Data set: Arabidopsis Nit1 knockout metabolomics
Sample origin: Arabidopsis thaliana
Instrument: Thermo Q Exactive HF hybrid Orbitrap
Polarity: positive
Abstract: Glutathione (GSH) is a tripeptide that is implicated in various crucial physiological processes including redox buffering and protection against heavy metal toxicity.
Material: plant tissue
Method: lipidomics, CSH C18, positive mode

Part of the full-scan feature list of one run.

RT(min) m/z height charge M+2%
5.46 938.6692 6.1e6 1 -
5.46 339.2898 5.6e6 1 -
5.46 575.5040 5.2e6 1 -
5.47 777.5497 1.9e7 1 14
5.47 941.6184 9.1e6 1 18
5.49 1194.8195 4.6e6 1 34
5.52 149.0235 2.3e7 - -
5.53 907.5233 7.8e7 1 40
5.53 798.6098 1.4e7 1 -
5.53 803.5653 8.5e6 1 14
5.54 494.5665 7.8e6 1 7
5.55 905.5803 1.1e7 1 19
5.55 740.5474 9.2e6 1 15
5.58 490.4260 9.7e6 1 8
5.59 786.6023 4.4e8 1 13
5.59 808.5838 1.9e7 1 12
5.59 196.6469 4.7e6 2 -
5.59 962.6788 4.8e6 1 19
5.61 718.5394 1.8e7 1 11
5.62 812.6176 3.7e7 1 15
5.62 967.6343 5.0e6 1 17
5.64 149.0236 2.6e7 - -
5.64 798.6102 7.7e6 1 16
5.66 149.0236 2.3e7 - -
5.66 803.5657 1.6e7 1 14
5.66 324.2174 5.0e6 1 -
5.71 891.5282 2.3e7 1 39
5.76 744.5554 4.9e7 1 11
5.76 149.0236 2.6e7 - -
5.76 766.5371 7.8e6 1 10
5.76 774.6021 7.7e6 1 11
5.76 532.4404 6.0e6 1 6
5.78 812.6180 5.5e6 1 -
5.82 149.0236 2.8e7 1 1
5.84 613.4809 6.2e7 1 9
5.85 608.5260 1.5e8 1 10
5.85 636.5564 1.3e7 1 9
5.85 591.4992 7.1e6 1 9
5.86 634.5415 4.3e7 1 -
5.86 639.4968 1.7e7 1 9
5.88 663.4549 2.0e8 1 11
5.88 680.4815 9.0e7 1 12
5.88 750.5595 6.0e7 1 14
5.88 708.5133 3.0e7 1 13
5.88 764.5751 2.3e7 1 15
5.88 552.5359 1.6e7 1 9
5.88 778.5910 5.4e6 1 12
5.88 534.5252 5.0e6 1 11
5.89 685.4368 8.5e6 1 12
5.95 779.5654 2.3e7 1 13
5.96 313.2741 4.8e6 1 1
5.97 774.6103 4.7e7 1 14
5.97 149.0236 2.4e7 - -
5.97 909.5387 3.8e7 1 38
5.97 891.5283 1.9e7 1 35
5.97 865.5276 4.6e6 1 21
5.98 931.5199 5.1e6 1 40
6.00 550.6295 8.7e6 1 9
6.00 938.6790 6.5e6 1 17
6.02 925.5335 6.3e6 1 38
6.02 943.6343 9.6e6 1 17
6.07 186.0584 1.2e7 - -
6.08 788.6177 1.3e8 1 14
6.08 842.6729 9.8e7 1 16
6.08 149.0236 3.1e7 1 -
6.08 816.6571 3.0e7 1 15
6.08 864.6546 2.1e7 1 16
6.08 680.6200 1.6e7 1 10
6.08 391.2848 8.7e6 1 4
6.08 838.6390 5.7e6 1 15
6.08 939.5489 5.4e6 1 31
6.12 149.0235 2.7e7 - -
6.13 885.5542 4.0e7 1 22
6.18 893.5440 6.7e8 1 39
6.18 892.5369 6.3e7 - -
6.18 223.3818 6.8e6 2 -
6.18 223.6323 5.3e6 2 -
6.18 223.3888 4.5e6 2 -
6.21 768.5782 1.9e7 1 14
6.26 939.5494 1.1e8 1 41
6.26 149.0235 2.5e7 - -
6.26 938.5419 7.3e6 - -
6.29 961.5312 6.1e6 1 41
6.30 885.5539 2.1e7 1 20
6.31 610.5415 1.4e8 1 9
6.31 313.2740 5.2e6 1 -
6.32 638.5730 8.1e6 1 -
6.34 615.4966 3.8e7 1 9
6.38 636.5571 1.6e7 1 -
6.38 641.5125 1.1e7 1 9
6.41 772.5862 6.6e6 1 12
6.43 149.0236 2.6e7 1 -
6.44 915.5254 1.0e7 1 38
6.44 580.5460 7.0e6 1 10
6.47 893.5440 2.7e8 1 39
6.47 149.0235 2.6e7 - -
6.47 892.5357 1.6e7 - -
6.52 636.5571 9.9e6 1 10
6.54 149.0236 2.6e7 - -
6.55 165.1277 5.5e6 1 -
6.59 569.4358 7.5e6 1 10
6.59 824.6178 5.5e6 1 14
6.59 324.2174 4.7e6 - -
6.60 680.6202 6.3e6 1 12
6.61 798.6024 5.5e6 1 16
6.62 545.5091 1.3e7 1 9
6.67 789.6166 1.3e7 1 16
6.68 812.6933 4.5e6 1 18
6.69 749.6241 1.9e7 1 17
6.69 149.0235 2.7e7 - -
6.69 784.6614 2.2e7 1 17
6.71 892.6861 4.9e6 1 14
6.71 903.5644 7.9e6 1 19
6.71 870.7041 7.6e6 1 17
6.71 576.5361 5.7e6 1 9
6.72 548.5046 6.4e7 1 8
6.72 475.4151 4.8e6 1 8
6.75 844.6887 3.8e7 1 16
6.75 866.6705 1.5e7 - -
6.75 682.6357 5.6e6 1 12
6.78 869.5589 2.9e7 1 -
6.78 867.6739 7.8e6 1 7
6.81 149.0235 2.5e7 - -
6.83 758.2230 8.3e6 1 51
6.84 553.4412 8.6e6 1 10
6.84 612.5572 8.5e6 1 8
6.84 617.5126 8.3e6 1 9
6.92 149.0236 2.7e7 - -
6.94 869.5593 4.4e6 1 -
6.96 149.0236 3.1e7 1 -
6.96 887.5697 9.3e6 1 20
6.99 638.5730 7.6e6 1 10
6.99 643.5284 7.4e6 1 10
7.02 149.0236 2.7e7 - -
7.03 826.6337 1.3e7 1 15
7.05 800.6178 1.7e7 1 13
7.06 887.5696 5.0e6 1 22
7.08 149.0236 3.4e7 1 -
7.14 149.0236 2.7e7 - -
7.15 301.1415 9.4e6 1 2
7.20 787.6010 6.6e6 1 17
7.21 782.6456 1.2e7 1 19
7.21 747.6086 1.1e7 1 16
7.22 682.6353 5.5e6 1 15
7.24 871.5750 1.2e9 1 20
7.24 217.8896 1.3e7 2 -
7.24 826.6335 9.4e6 1 19
7.24 217.8965 8.1e6 2 -
7.24 218.1402 7.9e6 - -
7.25 218.1471 4.8e6 - -
7.30 893.5560 1.4e7 1 18
7.31 149.0235 2.4e7 - -
7.34 149.0235 2.6e7 - -
7.36 787.6011 5.2e6 1 17
7.37 508.5459 6.2e6 1 7
7.38 747.6087 1.0e7 1 18
7.38 894.7011 9.3e6 1 19
7.39 710.6666 4.7e6 1 13
7.40 872.7178 3.0e7 1 17
7.41 832.2420 1.5e8 1 71
7.41 854.6882 3.1e7 1 17
7.42 893.5560 1.6e7 1 21
7.43 871.5747 4.6e8 1 20
7.43 619.5279 8.6e6 1 10
7.43 614.5726 2.8e7 1 10
7.43 579.5352 2.0e7 1 9
7.43 217.8896 4.8e6 2 -
7.45 648.6087 1.1e7 1 12
7.50 782.6457 1.3e7 1 24
7.50 149.0236 2.8e7 - -
7.64 149.0236 3.4e7 - -
7.64 847.6438 4.6e6 1 16
7.70 149.0236 4.1e7 1 1
7.70 828.6492 2.8e7 1 -
7.70 768.6665 2.8e7 1 17
7.70 850.6310 7.1e6 1 16
7.73 648.6090 1.6e7 1 13
7.86 856.7040 1.7e7 1 19
7.86 861.6592 8.3e6 1 17
7.92 906.2615 4.5e8 1 78
7.92 149.0235 3.7e7 - -
7.92 226.5610 4.5e6 1 -
7.95 301.1414 1.1e7 1 -
8.02 536.5773 8.4e6 1 8
8.03 149.0235 3.4e7 - -
8.06 670.6361 7.4e6 1 9
8.07 642.6042 1.5e8 1 10
8.07 607.5667 9.5e7 1 10
8.07 647.5593 4.6e7 1 10
8.07 341.3054 1.3e7 1 3
8.07 814.6722 1.2e7 1 18
8.07 625.5775 6.4e6 1 9
8.08 149.0235 3.2e7 - -
8.12 149.0236 3.1e7 - -
8.17 301.1415 1.3e7 1 2
8.22 694.6723 4.9e6 1 11
8.22 149.0236 3.6e7 - -
8.28 832.7043 3.6e7 1 17
8.28 397.3835 1.7e7 1 5
8.28 837.6594 9.9e6 1 -
8.28 856.6806 8.6e6 1 13
8.28 149.0236 3.6e7 - -
8.30 537.4452 8.7e7 1 7
8.30 536.4385 5.7e7 - -
8.30 581.4364 9.2e6 1 9
8.30 535.4310 6.5e6 - -
8.33 681.6353 6.1e6 1 19
8.34 716.6719 6.8e7 1 14
8.39 149.0236 3.7e7 - -
8.40 980.2806 3.1e8 1 88
8.46 941.6531 8.3e6 1 22
8.48 864.6342 1.6e7 1 24
8.51 812.6569 4.4e7 1 18
8.51 890.7250 2.5e7 1 20
8.51 817.6121 1.3e7 1 19
8.51 795.6302 1.2e7 1 17
8.51 895.6802 9.9e6 1 20
8.54 149.0236 4.0e7 1 -
8.58 149.0236 3.5e7 - -
8.71 768.6666 1.1e7 1 17
8.71 149.0236 3.6e7 1 -
8.79 149.0235 3.4e7 - -
8.86 1054.2992 2.6e8 1 101
8.86 149.0235 3.7e7 - -
8.89 149.0235 3.4e7 - -
8.90 141.0006 4.7e6 - -
8.93 892.7404 3.6e7 1 20
8.93 897.6955 1.4e7 1 21
8.93 149.0236 4.2e7 1 -
8.98 149.0236 4.3e7 - -
8.98 301.1415 1.6e7 1 -
9.04 409.3835 5.1e6 1 6
9.13 785.7378 7.4e6 1 -
9.15 149.0236 3.6e7 - -
9.15 784.7344 1.2e7 - -
9.25 125.5897 8.2e6 - -
9.26 1128.3180 2.5e8 1 -
9.26 125.4772 1.0e7 3 -
9.26 125.3660 9.0e6 3 -
9.26 125.6991 6.5e6 - -
9.28 125.5881 9.8e6 - -
9.28 771.6055 2.5e7 1 18
9.29 191.6591 4.8e6 2 -
9.30 766.6509 4.8e8 1 17
9.30 749.6241 1.7e7 1 -
9.30 899.7115 8.4e6 1 21
9.30 894.7559 3.8e7 1 20
9.30 868.7402 9.7e6 1 21
9.32 149.0235 3.3e7 - -
9.39 149.0236 3.6e7 1 -
9.52 149.0236 3.9e7 - -
9.55 149.0236 3.8e7 - -
9.59 149.0236 3.5e7 - -
9.67 149.0236 3.7e7 - -
9.69 870.7562 1.0e7 1 21
9.69 896.7717 7.8e6 1 23
9.69 875.7113 5.1e6 1 18
9.81 149.0236 4.2e7 1 1
9.86 149.0236 4.7e7 1 -
10.04 149.0236 4.4e7 - -
10.14 149.0236 4.5e7 1 -
10.22 149.0236 4.6e7 - -
10.31 692.6354 8.7e6 1 13
10.31 397.3834 6.1e6 1 4
10.31 697.5907 5.6e6 1 15
10.31 840.7606 4.6e6 1 23
10.34 149.0235 3.9e7 1 -
10.37 149.0235 4.3e7 - -
10.43 149.0236 3.9e7 - -
10.66 149.0236 4.3e7 1 -
10.67 141.0006 4.4e6 - -
10.71 397.3835 8.9e6 1 4
10.72 149.0236 4.1e7 1 -
10.72 545.5091 7.2e6 1 9
10.72 694.6512 7.1e6 1 12
10.72 699.6065 5.1e6 1 -
10.77 149.0236 4.6e7 - -
10.89 149.0236 4.1e7 1 -
10.93 149.0236 4.2e7 - -
10.94 141.0006 4.5e6 - -
10.96 869.8343 1.7e7 1 19
10.96 874.7895 7.4e6 1 19
10.98 149.0236 5.1e7 - -
11.01 149.0236 4.2e7 - -
11.04 545.5090 7.3e6 1 10
11.04 818.7763 7.1e6 1 20
11.07 149.0236 4.1e7 - -
11.12 149.0236 5.2e7 1 -
11.14 545.5091 1.0e7 1 8
11.22 149.0236 5.2e7 1 -
11.22 301.1415 1.7e7 - -
11.22 413.2668 4.6e6 1 -
11.28 367.3364 1.5e7 1 4
11.28 722.6823 4.8e6 1 18
11.35 141.0006 4.5e6 1 6
11.37 149.0235 4.5e7 - -
11.54 149.0236 4.6e7 - -
11.58 149.0236 4.7e7 1 -
11.67 369.3521 1.4e9 1 4
11.67 724.6981 5.1e8 1 15
11.67 729.6529 2.6e7 1 16
11.67 1076.0157 1.9e7 1 34
11.67 161.1326 8.5e6 1 -
11.67 243.2111 7.4e6 1 -
11.67 147.1170 6.1e6 1 -
11.67 175.1484 5.2e6 1 -
11.67 181.1710 5.2e6 2 -
11.73 149.0235 4.5e7 - -
11.79 149.0236 6.0e7 - -
11.79 301.1415 1.6e7 1 -
11.81 149.0236 5.7e7 - -
11.87 149.0236 5.7e7 1 -
11.96 150.0269 4.8e6 - -
11.99 149.0236 6.0e7 1 -
12.04 149.0235 6.0e7 - -
12.05 1091.8082 5.6e6 2 -
12.08 150.0269 5.0e6 - -
12.08 1128.8176 7.2e6 2 -
12.10 1165.8272 1.2e7 2 -
12.10 1165.3270 4.9e6 - -
12.14 150.0269 5.5e6 - -
12.17 150.0269 5.5e6 - -
12.20 149.0236 6.9e7 - -
12.24 149.0236 6.2e7 1 1
12.31 149.0236 8.1e7 - -
12.31 366.2644 1.2e7 - -
12.34 478.3898 5.1e6 - -
12.36 369.3520 1.1e8 1 4
12.36 1045.0062 2.8e7 1 30
12.36 1027.9795 7.8e6 1 29
12.36 1049.9615 6.1e6 1 28
12.36 659.6348 4.6e6 1 11
12.42 141.0006 4.6e6 - -
12.44 149.0235 8.9e7 1 1
12.46 149.0235 7.8e7 - -
12.54 279.1595 1.3e8 1 -
12.54 391.2848 2.3e7 1 -
12.54 205.0863 2.2e7 - -
12.54 150.0268 8.1e6 - -
12.54 131.1625 4.4e6 - -
12.58 150.0268 6.6e6 - -
12.59 158.0273 1.4e7 - -
12.62 149.0236 7.5e7 - -
12.68 130.1592 5.1e7 1 -
12.69 301.1415 1.7e7 1 2
12.69 228.1053 7.5e6 1 4
12.70 226.9518 8.4e6 1 -
12.71 186.0584 4.5e7 1 3
